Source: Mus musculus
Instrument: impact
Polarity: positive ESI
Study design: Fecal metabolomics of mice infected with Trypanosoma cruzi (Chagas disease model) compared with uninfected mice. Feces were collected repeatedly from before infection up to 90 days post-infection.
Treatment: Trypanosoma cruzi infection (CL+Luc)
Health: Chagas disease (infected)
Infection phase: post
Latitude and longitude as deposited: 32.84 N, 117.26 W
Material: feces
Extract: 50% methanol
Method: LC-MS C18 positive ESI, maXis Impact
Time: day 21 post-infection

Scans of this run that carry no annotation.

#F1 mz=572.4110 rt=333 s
131.0751 100
505.3371 69
103.0809 14
189.1174 10
117.0963 9
132.0789 9
175.1381 6
355.2653 4
492.3299 4
142.9454 3

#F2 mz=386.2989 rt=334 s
386.2932 100
95.0912 49
109.1063 45
183.1790 31
165.1694 26
81.0761 15
123.1223 12
144.1065 11
85.0339 8
97.1070 8

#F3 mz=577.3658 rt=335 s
577.3572 100
505.3366 30
506.3401 9
507.3396 2

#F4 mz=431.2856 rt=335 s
431.2797 100
230.1250 30
413.3090 19
159.1220 14
132.0155 12
355.2657 10
145.1060 9
395.2963 9
133.1051 7
199.1533 7

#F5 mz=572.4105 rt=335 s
131.0751 100
505.3353 69
103.0808 14
132.0784 6
189.1153 6
175.1372 5
117.0959 5
355.2679 4
492.3391 4
247.1597 3

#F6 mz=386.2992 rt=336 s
95.0911 100
109.1063 83
369.2452 77
311.2043 57
183.1779 41
183.1216 40
210.1447 37
165.1689 34
173.1005 32
144.1067 28

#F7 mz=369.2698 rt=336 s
355.2665 100
367.2494 37
145.1055 27
159.1216 24
254.2066 22
157.1059 20
213.1691 18
133.1069 17
171.1214 15
227.1843 15

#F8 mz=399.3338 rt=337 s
159.1218 100
145.1052 90
147.1213 68
381.3172 61
109.1057 52
157.1048 50
133.1067 47
213.1664 46
119.0903 44
161.1373 43

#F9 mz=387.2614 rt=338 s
369.2470 100
311.2037 68
95.0911 51
173.1006 44
109.1064 41
183.1213 37
210.1465 35
183.1781 29
155.0894 26
197.1367 24

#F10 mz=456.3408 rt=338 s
456.3346 100
277.2203 24
85.0341 24
135.1220 9
121.1062 9
144.1071 9
379.2510 8
361.2399 6
278.2224 5
149.1010 5

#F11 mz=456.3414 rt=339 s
456.3350 100
85.0343 40
277.2199 25
121.1063 13
135.1217 11
144.1067 11
379.2516 7
361.2394 6
278.2231 6
259.2097 6

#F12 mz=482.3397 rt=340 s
428.3007 100
337.2556 66
429.3049 40
319.2457 37
162.1172 34
338.2604 24
213.1676 22
227.1470 21
174.0992 17
227.1832 17

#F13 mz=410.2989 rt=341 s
410.2932 100
189.1680 46
109.1063 33
133.1063 26
119.0901 19
91.0600 18
144.1073 16
163.1528 15
93.0757 14
107.0909 12

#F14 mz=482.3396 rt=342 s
428.3003 100
458.1910 74
440.1790 71
337.2570 60
476.1995 48
429.3048 42
162.1167 35
319.2464 29
159.1216 26
209.1365 24

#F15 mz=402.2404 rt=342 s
277.2188 100
126.0267 57
121.1063 39
135.1220 32
95.0906 31
109.1065 30
147.1216 20
105.0750 19
161.1377 19
278.2236 18

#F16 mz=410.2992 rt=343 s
189.1666 100
133.1054 83
119.0900 71
109.1059 65
144.1064 55
121.1063 52
85.0340 44
147.1201 43
163.1534 37
105.0756 33

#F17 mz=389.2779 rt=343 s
352.3227 100
355.2662 86
159.1216 59
353.2505 52
369.3499 51
161.1377 49
145.1059 43
133.1062 42
337.2544 39
371.2592 37

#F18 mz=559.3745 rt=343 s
365.3233 100
557.3258 96
199.1523 42
335.2257 37
366.3260 31
213.1680 28
161.1378 22
141.0228 22
159.1208 21
85.0341 20

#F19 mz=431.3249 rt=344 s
413.3072 100
414.3098 32
145.1058 25
159.1216 23
367.3024 20
213.1670 20
147.1222 16
255.2130 16
227.1828 14
199.1527 12

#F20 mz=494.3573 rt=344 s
333.2462 100
123.0488 80
85.0342 44
334.2486 26
305.2512 20
435.2751 19
144.1065 12
436.2811 8
124.0526 7
137.0636 5

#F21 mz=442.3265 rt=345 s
85.0341 100
249.1888 38
144.1067 21
135.1210 19
121.1067 18
133.1046 15
147.1222 15
369.2821 14
149.1006 12
109.1069 10

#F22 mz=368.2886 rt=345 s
85.0337 100
144.1063 23
133.1063 18
95.0914 16
119.0908 15
145.1052 14
159.1214 13
109.1066 12
81.0754 11
147.1219 11

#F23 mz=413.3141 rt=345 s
411.2944 100
189.1674 79
133.1059 62
410.2909 58
119.0903 58
147.1212 49
413.3085 43
159.1208 39
107.0909 34
145.1069 32

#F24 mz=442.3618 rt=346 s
85.0341 100
144.1062 24
369.2815 16
249.1889 14
121.1067 11
95.0920 10
147.1205 9
149.1009 8
133.1062 8
135.1215 7

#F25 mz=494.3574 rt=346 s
494.3500 100
333.2457 61
123.0490 54
85.0339 29
334.2499 17
435.2763 14
305.2517 14
144.1077 8
149.1018 6
163.0810 5

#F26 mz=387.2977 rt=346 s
369.2820 100
159.1211 42
145.1064 38
161.1371 28
85.0346 27
133.1066 26
370.2854 26
147.1213 25
254.2059 20
255.2132 20

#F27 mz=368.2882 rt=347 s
85.0340 100
368.2845 58
144.1059 26
159.1210 21
147.1211 20
133.1052 17
145.1047 15
119.0891 14
107.0901 13
109.1067 13

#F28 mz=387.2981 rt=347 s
369.2816 100
159.1203 60
85.0344 47
145.1059 46
147.1224 35
161.1363 29
173.1366 27
370.2847 25
119.0903 25
199.1508 25

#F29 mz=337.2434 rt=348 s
335.2247 100
119.0892 34
282.0276 32
109.1060 26
165.0225 25
264.0207 24
93.0740 22
166.0914 19
335.1889 19

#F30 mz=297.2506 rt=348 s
95.0910 100
81.0756 53
109.1062 50
279.2343 39
107.0912 35
121.1057 31
135.1210 28
93.0757 28
149.1373 27
133.1054 25
